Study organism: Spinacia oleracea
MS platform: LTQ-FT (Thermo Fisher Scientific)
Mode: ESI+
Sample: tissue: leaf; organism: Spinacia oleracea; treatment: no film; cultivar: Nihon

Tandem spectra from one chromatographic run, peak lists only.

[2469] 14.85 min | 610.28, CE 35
{174.09, 3}
{195.06, 16}
{224.28, 3}
{236.12, 10}
{336.25, 3}
{365.23, 14}
{366.31, 5}
{368.14, 10}
{369.26, 3}
{397.20, 97}
{398.18, 24}
{434.22, 3}
{436.15, 11}
{437.21, 3}
{448.15, 100}
{449.26, 24}
{577.19, 22}
{578.20, 9}
{591.24, 2}
{592.36, 3}

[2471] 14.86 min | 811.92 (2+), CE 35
{308.21, 4}
{658.13, 2}
{666.20, 22}
{666.94, 16}
{680.44, 100}
{681.38, 8}
{722.79, 17}
{723.54, 12}
{728.07, 8}
{728.91, 5}
{736.74, 85}
{737.44, 60}
{788.51, 20}
{789.39, 4}
{793.62, 10}
{794.31, 3}
{994.41, 3}
{995.40, 5}
{1065.34, 6}
{1066.39, 9}
{1067.43, 6}
{1164.50, 11}
{1165.45, 23}
{1166.45, 15}
{1167.49, 3}
{1221.55, 7}
{1222.47, 11}
{1223.43, 9}

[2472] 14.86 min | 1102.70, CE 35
{339.15, 7}
{485.18, 11}
{486.07, 22}
{487.19, 7}
{504.28, 6}
{505.20, 5}
{536.11, 3}
{537.13, 3}
{607.30, 5}
{608.32, 12}
{632.25, 3}
{647.23, 17}
{648.21, 29}
{665.23, 79}
{666.25, 100}
{746.28, 3}
{860.49, 4}
{874.61, 5}
{875.64, 3}
{892.26, 8}
{893.09, 7}
{971.46, 4}
{989.30, 9}
{1044.14, 33}
{1044.88, 3}
{1074.41, 4}
{1083.92, 6}
{1084.64, 37}

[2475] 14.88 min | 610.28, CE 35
{174.23, 4}
{195.11, 16}
{196.15, 2}
{224.16, 3}
{236.14, 9}
{336.25, 3}
{348.25, 2}
{365.22, 13}
{366.21, 5}
{368.17, 12}
{369.28, 3}
{397.21, 95}
{398.23, 24}
{434.20, 4}
{436.17, 14}
{437.22, 3}
{448.14, 100}
{449.25, 24}
{577.25, 23}
{578.31, 9}
{591.35, 2}
{592.27, 3}

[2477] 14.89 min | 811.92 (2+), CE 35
{308.16, 4}
{456.28, 2}
{666.21, 23}
{667.00, 14}
{671.52, 3}
{680.18, 73}
{680.96, 31}
{722.82, 17}
{723.48, 11}
{727.95, 10}
{736.72, 100}
{737.42, 63}
{780.18, 2}
{788.54, 23}
{789.51, 2}
{793.18, 4}
{793.89, 13}
{994.36, 3}
{995.35, 5}
{1065.40, 5}
{1066.36, 14}
{1067.46, 6}
{1164.40, 9}
{1165.46, 27}
{1166.44, 15}
{1221.56, 7}
{1222.51, 14}
{1223.51, 6}

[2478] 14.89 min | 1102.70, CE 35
{340.32, 5}
{485.29, 11}
{486.25, 28}
{487.20, 10}
{504.17, 5}
{505.17, 5}
{514.25, 3}
{607.20, 8}
{608.26, 7}
{632.32, 3}
{633.44, 3}
{647.41, 21}
{648.26, 30}
{665.23, 81}
{666.22, 100}
{745.81, 3}
{835.19, 5}
{860.29, 4}
{874.52, 3}
{875.44, 4}
{892.20, 12}
{893.27, 11}
{971.30, 7}
{989.41, 7}
{1043.55, 7}
{1044.51, 30}
{1074.27, 5}
{1084.45, 37}

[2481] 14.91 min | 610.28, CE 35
{174.17, 3}
{192.12, 2}
{195.08, 19}
{196.20, 2}
{224.22, 4}
{236.15, 9}
{336.30, 2}
{365.21, 14}
{366.16, 6}
{368.20, 10}
{397.18, 100}
{398.29, 22}
{404.26, 2}
{434.25, 3}
{436.03, 14}
{448.18, 96}
{449.24, 22}
{577.24, 22}
{578.32, 8}
{591.25, 2}
{592.28, 3}

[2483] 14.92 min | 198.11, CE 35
{181.08, 100}

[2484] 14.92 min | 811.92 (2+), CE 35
{308.24, 5}
{666.18, 21}
{666.94, 12}
{680.17, 73}
{680.95, 38}
{722.95, 25}
{723.94, 3}
{728.06, 9}
{728.95, 3}
{736.75, 100}
{737.45, 59}
{788.32, 17}
{788.95, 14}
{793.61, 11}
{794.44, 5}
{994.40, 3}
{995.31, 5}
{996.35, 3}
{1065.44, 6}
{1066.45, 12}
{1067.43, 4}
{1164.44, 12}
{1165.46, 31}
{1166.45, 12}
{1167.52, 3}
{1221.45, 4}
{1222.49, 13}
{1223.43, 9}

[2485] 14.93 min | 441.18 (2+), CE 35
{136.15, 13}
{239.19, 6}
{322.20, 3}
{380.94, 6}
{389.65, 41}
{394.70, 4}
{403.58, 100}
{423.25, 5}
{432.32, 14}
{529.21, 2}
{568.18, 3}
{586.26, 5}
{625.28, 2}
{643.20, 58}
{806.24, 3}

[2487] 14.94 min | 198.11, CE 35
{181.09, 100}

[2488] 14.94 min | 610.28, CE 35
{174.11, 3}
{192.13, 2}
{195.10, 16}
{224.11, 2}
{236.18, 9}
{336.15, 3}
{365.18, 14}
{366.30, 4}
{368.19, 12}
{369.24, 2}
{397.25, 100}
{398.31, 23}
{413.16, 2}
{434.19, 3}
{436.09, 15}
{437.08, 2}
{448.16, 95}
{449.20, 20}
{577.22, 23}
{578.30, 8}
{592.17, 3}

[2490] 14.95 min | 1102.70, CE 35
{339.19, 11}
{340.20, 8}
{357.01, 3}
{391.31, 6}
{485.27, 8}
{486.28, 16}
{487.25, 3}
{504.27, 2}
{505.23, 6}
{514.30, 4}
{515.23, 4}
{536.20, 4}
{537.10, 2}
{598.35, 4}
{607.26, 12}
{608.26, 9}
{633.57, 3}
{647.21, 15}
{648.30, 36}
{665.23, 64}
{666.27, 100}
{835.37, 6}
{892.10, 12}
{893.34, 12}
{971.33, 5}
{989.60, 3}
{1044.28, 29}
{1084.59, 34}

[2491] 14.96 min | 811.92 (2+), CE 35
{308.28, 5}
{658.13, 3}
{666.21, 24}
{666.97, 9}
{680.19, 69}
{680.94, 33}
{722.43, 5}
{723.09, 22}
{724.00, 3}
{728.10, 7}
{736.73, 100}
{737.46, 49}
{788.28, 14}
{788.98, 12}
{793.62, 11}
{794.53, 3}
{994.32, 4}
{995.36, 4}
{1065.38, 5}
{1066.40, 10}
{1067.40, 4}
{1164.47, 9}
{1165.47, 24}
{1166.47, 10}
{1167.56, 3}
{1221.47, 5}
{1222.46, 14}
{1223.44, 6}

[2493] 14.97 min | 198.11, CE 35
{181.12, 100}

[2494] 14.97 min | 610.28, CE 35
{195.17, 16}
{196.24, 2}
{224.21, 3}
{236.15, 9}
{336.18, 2}
{348.21, 2}
{365.25, 13}
{366.21, 5}
{368.15, 11}
{369.17, 3}
{397.20, 100}
{398.21, 27}
{413.18, 2}
{434.20, 3}
{436.11, 13}
{448.19, 99}
{449.19, 25}
{577.28, 24}
{578.28, 8}
{592.23, 3}

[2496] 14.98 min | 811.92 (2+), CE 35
{308.22, 4}
{665.67, 5}
{666.32, 19}
{666.97, 8}
{671.58, 3}
{680.19, 68}
{680.88, 28}
{681.62, 4}
{722.77, 18}
{723.63, 13}
{728.07, 8}
{736.71, 100}
{737.42, 55}
{780.25, 2}
{788.48, 23}
{793.42, 11}
{794.22, 6}
{994.41, 4}
{995.34, 6}
{1065.38, 6}
{1066.38, 10}
{1067.40, 4}
{1164.57, 16}
{1165.44, 23}
{1166.42, 10}
{1221.48, 6}
{1222.47, 14}
{1223.55, 6}

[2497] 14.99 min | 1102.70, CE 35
{339.15, 6}
{340.23, 2}
{485.26, 14}
{486.32, 17}
{487.30, 3}
{504.07, 4}
{536.28, 4}
{607.20, 6}
{608.28, 12}
{647.15, 12}
{648.20, 16}
{665.21, 55}
{666.26, 100}
{746.10, 5}
{746.92, 2}
{835.22, 3}
{860.11, 4}
{892.42, 6}
{893.30, 6}
{988.41, 2}
{989.32, 4}
{1043.83, 18}
{1044.54, 16}
{1084.46, 33}

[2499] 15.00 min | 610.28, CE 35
{174.28, 3}
{192.17, 2}
{195.10, 18}
{224.24, 2}
{236.23, 9}
{336.18, 2}
{348.32, 2}
{365.24, 14}
{366.24, 6}
{368.19, 11}
{369.24, 4}
{380.29, 2}
{397.20, 98}
{398.19, 30}
{404.20, 2}
{413.30, 2}
{434.26, 3}
{436.23, 14}
{437.19, 4}
{448.22, 100}
{449.25, 26}
{577.24, 21}
{578.30, 12}
{592.23, 3}

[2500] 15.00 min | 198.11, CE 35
{181.06, 100}

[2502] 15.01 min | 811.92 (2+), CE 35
{308.27, 4}
{666.19, 21}
{666.93, 15}
{672.05, 3}
{680.18, 68}
{680.95, 45}
{722.92, 28}
{723.91, 3}
{727.70, 4}
{728.42, 8}
{736.72, 100}
{737.45, 67}
{788.55, 25}
{789.40, 4}
{793.62, 11}
{794.37, 5}
{994.30, 4}
{995.37, 5}
{1065.37, 7}
{1066.35, 11}
{1067.49, 6}
{1164.58, 15}
{1165.51, 24}
{1166.43, 13}
{1167.51, 4}
{1221.50, 5}
{1222.42, 12}
{1223.47, 10}

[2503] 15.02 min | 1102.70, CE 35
{339.27, 5}
{340.20, 6}
{373.25, 3}
{391.64, 3}
{485.27, 14}
{486.27, 17}
{504.21, 4}
{505.30, 4}
{514.23, 3}
{607.19, 8}
{608.34, 14}
{632.32, 5}
{633.40, 5}
{647.30, 12}
{648.35, 22}
{665.24, 62}
{666.28, 100}
{860.24, 4}
{876.33, 3}
{892.22, 11}
{893.41, 8}
{971.80, 3}
{989.39, 4}
{1043.74, 7}
{1044.47, 23}
{1074.41, 5}
{1084.52, 27}

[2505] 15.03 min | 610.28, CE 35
{174.24, 3}
{192.09, 2}
{195.11, 18}
{224.16, 4}
{236.18, 9}
{336.30, 2}
{365.21, 13}
{366.21, 5}
{368.12, 12}
{397.18, 98}
{398.22, 22}
{404.25, 2}
{434.21, 3}
{436.12, 14}
{437.24, 3}
{448.16, 100}
{449.16, 24}
{577.21, 24}
{578.20, 10}
{591.20, 2}
{592.23, 3}

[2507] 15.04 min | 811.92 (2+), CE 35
{308.30, 3}
{666.25, 21}
{667.01, 9}
{680.20, 67}
{680.87, 25}
{681.52, 10}
{714.71, 3}
{722.99, 26}
{727.80, 5}
{728.48, 6}
{736.67, 100}
{737.47, 52}
{788.51, 24}
{789.38, 3}
{793.29, 5}
{793.89, 8}
{794.58, 3}
{995.39, 6}
{1065.42, 6}
{1066.39, 10}
{1067.47, 3}
{1164.58, 13}
{1165.47, 23}
{1166.44, 11}
{1167.42, 3}
{1221.64, 5}
{1222.54, 10}
{1223.47, 6}

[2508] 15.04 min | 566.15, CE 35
{177.04, 100}
{268.40, 4}
{269.03, 28}
{335.02, 17}
{353.03, 93}
{426.93, 18}
{444.26, 3}
{444.98, 10}

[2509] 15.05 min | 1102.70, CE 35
{339.02, 6}
{340.04, 3}
{438.09, 3}
{485.25, 13}
{486.26, 12}
{487.37, 4}
{504.33, 3}
{505.38, 3}
{514.17, 4}
{536.25, 3}
{598.24, 5}
{599.30, 5}
{607.37, 8}
{608.25, 17}
{647.22, 14}
{648.33, 28}
{665.20, 64}
{666.19, 100}
{834.39, 3}
{835.29, 3}
{873.54, 3}
{892.22, 8}
{893.09, 4}
{971.38, 6}
{989.47, 5}
{1043.69, 6}
{1044.43, 26}
{1084.53, 43}

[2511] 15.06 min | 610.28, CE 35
{174.10, 4}
{192.18, 2}
{195.14, 18}
{224.27, 3}
{236.21, 8}
{336.24, 3}
{365.22, 16}
{366.20, 5}
{368.14, 12}
{369.26, 2}
{380.24, 2}
{397.19, 100}
{398.27, 25}
{434.15, 4}
{436.05, 14}
{437.17, 2}
{448.15, 99}
{449.26, 26}
{577.21, 24}
{578.25, 10}
{591.16, 2}
{592.21, 4}

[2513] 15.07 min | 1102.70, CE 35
{339.26, 7}
{340.20, 5}
{357.32, 3}
{391.15, 4}
{392.28, 5}
{485.27, 15}
{486.20, 13}
{487.25, 4}
{504.29, 5}
{598.36, 3}
{607.36, 5}
{608.35, 9}
{632.54, 5}
{633.25, 4}
{647.23, 17}
{648.25, 20}
{665.28, 75}
{666.32, 100}
{746.26, 3}
{834.36, 4}
{835.33, 5}
{860.19, 4}
{876.33, 4}
{892.37, 16}
{893.38, 12}
{989.40, 5}
{1044.31, 27}
{1084.52, 31}

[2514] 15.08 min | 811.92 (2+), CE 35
{308.19, 2}
{666.17, 15}
{666.96, 8}
{679.93, 17}
{680.60, 54}
{722.78, 12}
{723.52, 7}
{728.11, 7}
{736.95, 100}
{737.91, 9}
{788.26, 10}
{788.94, 6}
{793.63, 8}
{794.49, 4}
{994.34, 2}
{995.34, 4}
{1065.38, 4}
{1066.37, 7}
{1067.34, 3}
{1164.46, 8}
{1165.48, 18}
{1166.44, 8}
{1221.64, 4}
{1222.54, 10}
{1223.47, 4}

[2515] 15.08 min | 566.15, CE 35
{177.05, 99}
{268.97, 43}
{335.16, 10}
{353.06, 100}
{425.90, 2}
{426.91, 19}
{444.18, 5}
{444.89, 10}
{534.14, 2}

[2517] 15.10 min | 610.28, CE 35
{174.21, 3}
{192.16, 3}
{195.10, 17}
{224.10, 3}
{236.13, 9}
{336.21, 2}
{348.19, 2}
{365.24, 13}
{366.22, 5}
{368.16, 11}
{369.24, 2}
{397.22, 96}
{398.30, 23}
{404.24, 2}
{434.17, 3}
{436.11, 11}
{437.19, 2}
{448.20, 100}
{449.28, 20}
{577.23, 24}
{578.33, 9}
{592.28, 3}

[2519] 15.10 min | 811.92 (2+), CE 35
{308.24, 3}
{666.24, 26}
{667.02, 12}
{679.92, 22}
{680.61, 79}
{722.96, 21}
{723.93, 3}
{727.80, 5}
{728.53, 6}
{736.77, 100}
{737.48, 41}
{788.24, 12}
{788.93, 13}
{793.15, 4}
{793.98, 9}
{994.41, 3}
{995.37, 5}
{1065.41, 6}
{1066.43, 10}
{1067.43, 4}
{1137.43, 2}
{1164.48, 12}
{1165.43, 23}
{1166.46, 10}
{1221.44, 5}
{1222.51, 14}
{1223.45, 7}
{1224.47, 2}

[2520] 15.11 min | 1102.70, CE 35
{339.16, 7}
{339.90, 4}
{373.10, 3}
{391.29, 5}
{485.31, 16}
{486.26, 16}
{487.40, 8}
{504.17, 6}
{505.29, 4}
{514.29, 3}
{537.20, 4}
{598.29, 4}
{607.14, 6}
{608.27, 12}
{633.19, 4}
{647.22, 24}
{648.19, 32}
{665.25, 71}
{666.21, 100}
{746.23, 6}
{860.01, 3}
{874.68, 4}
{892.11, 15}
{893.14, 10}
{989.29, 6}
{1044.28, 27}
{1074.58, 3}
{1084.47, 33}

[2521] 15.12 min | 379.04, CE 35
{309.99, 58}
{310.94, 100}

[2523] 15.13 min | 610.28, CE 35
{174.19, 3}
{195.10, 18}
{224.19, 3}
{236.20, 11}
{365.20, 15}
{366.27, 6}
{368.08, 13}
{369.15, 3}
{397.20, 98}
{398.27, 23}
{404.21, 3}
{413.08, 3}
{434.16, 4}
{436.08, 12}
{448.19, 100}
{449.29, 25}
{577.23, 22}
{578.29, 9}
{592.25, 3}

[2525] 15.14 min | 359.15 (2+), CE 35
{147.15, 2}
{165.07, 15}
{336.25, 100}
{492.22, 8}
{536.12, 29}
{537.18, 3}

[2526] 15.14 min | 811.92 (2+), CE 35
{308.20, 4}
{658.05, 3}
{666.18, 25}
{666.96, 13}
{671.59, 3}
{680.19, 74}
{680.96, 39}
{722.79, 18}
{723.48, 9}
{728.02, 10}
{728.95, 3}
{736.75, 100}
{737.45, 56}
{788.53, 26}
{789.43, 4}
{793.70, 13}
{794.60, 4}
{994.39, 5}
{995.38, 6}
{1065.41, 5}
{1066.44, 12}
{1067.37, 5}
{1164.48, 12}
{1165.46, 30}
{1166.45, 12}
{1221.47, 6}
{1222.49, 15}
{1223.52, 6}

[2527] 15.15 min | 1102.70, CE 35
{339.23, 9}
{356.88, 3}
{372.34, 4}
{392.23, 6}
{485.22, 23}
{486.32, 27}
{487.19, 9}
{504.18, 5}
{505.29, 7}
{514.13, 5}
{598.33, 5}
{607.14, 10}
{608.30, 18}
{632.34, 4}
{633.34, 7}
{637.72, 5}
{647.27, 19}
{648.34, 26}
{665.30, 100}
{666.15, 99}
{831.53, 4}
{834.18, 6}
{860.18, 4}
{892.40, 11}
{893.40, 9}
{989.49, 6}
{1044.37, 37}
{1084.59, 40}

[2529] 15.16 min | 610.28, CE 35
{174.19, 3}
{192.23, 2}
{195.07, 18}
{224.09, 2}
{236.13, 10}
{336.14, 3}
{348.22, 3}
{365.20, 14}
{366.33, 5}
{368.22, 10}
{369.27, 3}
{397.22, 96}
{398.22, 25}
{404.30, 2}
{434.21, 2}
{436.03, 14}
{437.07, 2}
{448.17, 100}
{449.22, 18}
{577.22, 20}
{578.24, 9}
{591.19, 3}
{592.19, 3}

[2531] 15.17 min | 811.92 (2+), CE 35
{308.16, 4}
{657.98, 2}
{666.21, 18}
{666.98, 11}
{672.00, 3}
{680.16, 71}
{680.98, 36}
{722.80, 19}
{723.50, 9}
{728.05, 9}
{736.72, 100}
{737.45, 58}
{788.58, 24}
{789.47, 3}
{793.61, 11}
{794.43, 3}
{994.34, 3}
{995.42, 5}
{1065.36, 5}
{1066.41, 11}
{1067.43, 4}
{1164.45, 11}
{1165.46, 28}
{1166.45, 11}
{1167.53, 3}
{1221.37, 5}
{1222.43, 14}
{1223.48, 6}

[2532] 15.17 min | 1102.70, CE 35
{339.18, 4}
{340.18, 4}
{391.21, 4}
{485.34, 13}
{486.20, 21}
{487.35, 10}
{505.14, 4}
{537.09, 3}
{598.25, 4}
{607.25, 9}
{608.26, 5}
{633.28, 4}
{647.31, 13}
{648.33, 24}
{665.27, 60}
{666.30, 100}
{745.87, 4}
{834.84, 8}
{860.28, 13}
{874.68, 4}
{875.34, 5}
{892.27, 11}
{893.36, 6}
{971.33, 4}
{989.47, 5}
{1043.80, 4}
{1044.45, 35}
{1084.47, 42}

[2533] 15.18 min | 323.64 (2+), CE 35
{165.08, 13}
{268.20, 24}
{300.72, 100}
{421.21, 10}
{465.10, 18}

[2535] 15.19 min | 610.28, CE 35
{174.16, 4}
{192.20, 2}
{195.08, 18}
{196.14, 2}
{224.16, 2}
{236.24, 10}
{337.16, 2}
{365.26, 14}
{366.30, 5}
{368.18, 12}
{397.21, 97}
{398.30, 20}
{434.26, 3}
{436.16, 13}
{437.26, 2}
{448.20, 100}
{449.27, 23}
{577.15, 23}
{578.30, 11}
{591.28, 2}
{592.19, 3}

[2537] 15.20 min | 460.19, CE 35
{313.17, 100}
{331.14, 7}

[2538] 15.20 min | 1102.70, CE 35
{339.15, 8}
{373.35, 4}
{391.18, 6}
{485.25, 14}
{486.23, 27}
{487.26, 8}
{504.21, 5}
{505.19, 5}
{515.23, 4}
{537.21, 4}
{607.26, 13}
{608.22, 11}
{620.35, 4}
{632.17, 3}
{637.87, 4}
{647.17, 18}
{648.24, 26}
{665.26, 96}
{666.32, 100}
{746.59, 4}
{835.29, 6}
{892.33, 7}
{893.43, 6}
{971.44, 5}
{989.49, 4}
{1043.52, 4}
{1044.32, 33}
{1084.54, 47}

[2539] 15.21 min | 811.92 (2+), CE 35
{308.11, 4}
{666.23, 22}
{666.97, 14}
{671.56, 4}
{680.17, 70}
{680.94, 41}
{723.01, 29}
{727.75, 4}
{728.70, 9}
{736.74, 100}
{737.43, 62}
{788.55, 27}
{789.44, 3}
{793.62, 10}
{794.44, 5}
{994.42, 4}
{995.40, 6}
{1065.32, 6}
{1066.35, 10}
{1067.41, 6}
{1164.49, 12}
{1165.51, 26}
{1166.44, 14}
{1167.36, 4}
{1221.41, 6}
{1222.44, 16}
{1223.45, 8}
{1359.52, 4}

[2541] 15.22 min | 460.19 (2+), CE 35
{313.18, 100}
{331.18, 7}

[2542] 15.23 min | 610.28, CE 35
{174.20, 2}
{192.20, 3}
{195.13, 19}
{196.21, 2}
{224.13, 4}
{236.16, 8}
{336.18, 3}
{365.21, 14}
{366.30, 6}
{368.19, 11}
{369.31, 3}
{380.31, 2}
{397.21, 97}
{398.21, 28}
{434.25, 4}
{436.07, 14}
{437.14, 3}
{448.18, 100}
{449.23, 28}
{577.29, 21}
{578.35, 9}
{591.17, 2}
{592.25, 2}

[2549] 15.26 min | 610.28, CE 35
{174.20, 2}
{192.10, 2}
{195.19, 14}
{196.10, 3}
{224.22, 2}
{236.26, 9}
{336.11, 3}
{365.17, 12}
{366.22, 5}
{368.20, 9}
{380.26, 3}
{397.21, 90}
{398.26, 21}
{434.22, 2}
{436.13, 13}
{437.15, 2}
{448.21, 100}
{449.20, 23}
{577.19, 21}
{578.26, 10}
{591.27, 3}
{592.14, 4}

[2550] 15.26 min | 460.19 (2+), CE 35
{313.13, 100}
{331.14, 6}

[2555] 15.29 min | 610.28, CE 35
{174.11, 3}
{192.25, 2}
{195.09, 17}
{224.25, 2}
{236.14, 8}
{336.18, 2}
{348.30, 2}
{365.21, 14}
{366.26, 5}
{368.13, 11}
{369.24, 2}
{380.26, 2}
{397.21, 100}
{398.17, 23}
{413.23, 2}
{434.31, 2}
{436.12, 14}
{437.14, 2}
{448.18, 100}
{449.20, 24}
{577.22, 21}
{578.18, 9}
{591.23, 2}
{592.20, 2}
